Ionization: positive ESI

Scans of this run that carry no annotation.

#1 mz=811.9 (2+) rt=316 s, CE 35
m/z|I(rel) %
1223.5|6
1166.5|14
1165.5|11
1067.5|6
794.1|10
788.9|17
737.5|100
736.7|31
723.7|11
722.9|7
680.9|42
680.2|15
666.9|12
666.2|5

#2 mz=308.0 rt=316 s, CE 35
m/z|I(rel) %
280.0|100
266.0|49
245.2|13
244.0|89
238.0|3
223.0|2
209.2|9
208.1|8
202.1|29
180.1|4
175.2|7

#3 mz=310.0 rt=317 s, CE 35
m/z|I(rel) %
282.0|100
268.0|56
247.1|10
246.0|65
245.2|8
244.1|34
225.0|3
211.2|3
209.1|7
208.1|6
204.0|24
202.1|11
177.1|5
175.0|4

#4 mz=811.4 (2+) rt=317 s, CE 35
m/z|I(rel) %
1222.6|9
1165.5|14
1164.6|8
793.5|10
789.0|8
788.4|15
737.9|11
737.0|100
736.3|13
723.4|7
722.8|13
680.9|15
680.2|45
666.1|12

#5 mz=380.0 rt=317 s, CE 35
m/z|I(rel) %
311.9|100

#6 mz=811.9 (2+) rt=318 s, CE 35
m/z|I(rel) %
1223.6|10
1222.6|6
1166.5|20
1165.5|13
794.5|12
793.8|7
788.9|31
737.5|100
736.8|62
723.2|18
680.9|53
680.2|34
666.9|14
666.1|8

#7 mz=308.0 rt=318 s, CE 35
m/z|I(rel) %
280.0|100
266.0|49
245.0|13
244.1|89
238.1|3
223.1|2
216.1|2
209.1|9
208.2|8
202.0|26
180.2|3
175.1|9

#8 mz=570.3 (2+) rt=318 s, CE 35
m/z|I(rel) %
561.5|13
548.5|2
541.5|100
539.6|7
505.8|5
491.9|5
482.9|6
449.1|2
440.3|2
408.4|3

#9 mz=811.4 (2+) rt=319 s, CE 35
m/z|I(rel) %
1222.4|7
1166.7|7
1165.6|20
1164.7|9
1066.5|8
794.1|7
793.4|7
788.5|22
737.5|34
736.8|100
723.0|18
681.0|13
680.2|57
666.5|12

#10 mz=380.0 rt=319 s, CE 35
m/z|I(rel) %
312.0|100

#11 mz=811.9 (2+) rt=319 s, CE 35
m/z|I(rel) %
1223.5|6
1166.6|12
1165.6|8
794.0|8
788.8|15
737.3|100
736.3|9
728.5|6
723.5|9
722.9|6
681.0|39
680.2|19
667.1|7
666.3|7

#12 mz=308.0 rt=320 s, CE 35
m/z|I(rel) %
280.0|100
266.0|50
245.1|12
244.1|82
238.1|3
222.9|3
216.1|3
209.2|8
208.1|8
202.1|26
180.1|3
175.1|8

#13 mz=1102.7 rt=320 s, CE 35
m/z|I(rel) %
1084.6|53
1044.5|23
989.6|8
893.4|7
666.3|100
665.2|88
648.3|35
647.3|27
608.3|11
607.1|13
486.2|11
485.2|19
391.4|7
338.9|9

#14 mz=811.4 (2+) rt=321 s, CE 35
m/z|I(rel) %
1222.5|9
1165.6|21
1164.7|10
1066.4|7
1065.4|7
793.6|11
788.4|21
737.5|39
736.7|100
723.5|8
722.8|13
680.9|22
680.2|54
666.5|13

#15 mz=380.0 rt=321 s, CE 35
m/z|I(rel) %
311.9|100
310.0|2

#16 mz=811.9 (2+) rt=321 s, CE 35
m/z|I(rel) %
1223.6|11
1166.5|16
1165.5|13
1164.5|8
1067.4|7
794.3|10
789.5|9
788.8|24
737.5|100
736.9|56
723.2|19
681.1|64
680.2|24
666.7|19

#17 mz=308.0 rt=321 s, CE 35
m/z|I(rel) %
280.1|100
265.9|47
245.1|14
244.1|82
238.0|3
223.1|2
209.2|7
208.2|8
202.1|27
180.1|3
175.0|8

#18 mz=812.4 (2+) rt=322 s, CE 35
m/z|I(rel) %
1167.5|12
1166.5|15
1165.5|10
794.6|17
789.4|29
737.9|100
737.0|55
729.1|7
723.9|16
723.1|11
681.4|42
680.6|36
667.2|13
666.3|6

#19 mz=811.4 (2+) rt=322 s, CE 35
m/z|I(rel) %
1222.6|8
1165.4|20
1164.5|15
1066.5|8
1065.5|7
793.5|13
788.2|22
737.1|100
736.5|58
728.3|8
722.7|17
680.5|65
679.8|18
666.2|19

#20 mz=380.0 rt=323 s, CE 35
m/z|I(rel) %
311.9|100

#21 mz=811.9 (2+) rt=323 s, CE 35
m/z|I(rel) %
1166.5|19
1165.5|11
1164.5|7
1066.4|8
794.6|8
793.8|7
789.0|22
737.5|100
736.8|49
723.5|15
681.0|50
680.2|34
666.9|14
666.1|8

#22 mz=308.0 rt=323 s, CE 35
m/z|I(rel) %
280.0|100
266.0|42
245.1|11
244.1|90
238.0|4
216.1|2
209.1|8
208.1|8
202.0|26
180.3|3
175.0|10

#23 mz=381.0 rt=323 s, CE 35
m/z|I(rel) %
313.0|100
312.0|42

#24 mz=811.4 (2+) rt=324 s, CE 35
m/z|I(rel) %
1222.6|7
1166.6|5
1165.5|16
1164.5|9
1066.5|7
1065.4|5
793.6|9
788.5|18
737.4|23
736.7|100
723.0|13
680.9|11
680.2|52
666.2|14

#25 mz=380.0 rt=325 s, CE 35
m/z|I(rel) %
312.0|100

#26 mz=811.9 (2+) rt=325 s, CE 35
m/z|I(rel) %
1223.6|6
1166.5|16
1165.5|11
1164.6|7
1067.5|8
794.1|10
788.9|25
737.4|100
736.7|35
728.6|6
723.2|13
680.9|48
680.2|20
666.9|13

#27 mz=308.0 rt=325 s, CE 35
m/z|I(rel) %
280.0|100
266.0|47
245.1|12
244.0|87
238.0|4
216.1|2
209.1|9
208.1|8
202.0|22
180.2|3
175.1|8

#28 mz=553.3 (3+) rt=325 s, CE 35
m/z|I(rel) %
732.9|32
702.0|24
690.5|100
682.0|24
676.5|42
632.5|42
631.8|39
575.4|49
542.4|20
538.3|22
533.6|24
527.6|23
466.3|20
425.8|28

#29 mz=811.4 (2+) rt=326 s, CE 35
m/z|I(rel) %
1222.5|8
1166.5|6
1165.5|22
1164.5|12
1066.5|8
1065.5|6
793.6|17
788.4|33
737.4|41
736.7|100
722.8|15
680.8|22
680.2|58
666.3|20

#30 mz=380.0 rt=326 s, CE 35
m/z|I(rel) %
311.9|100
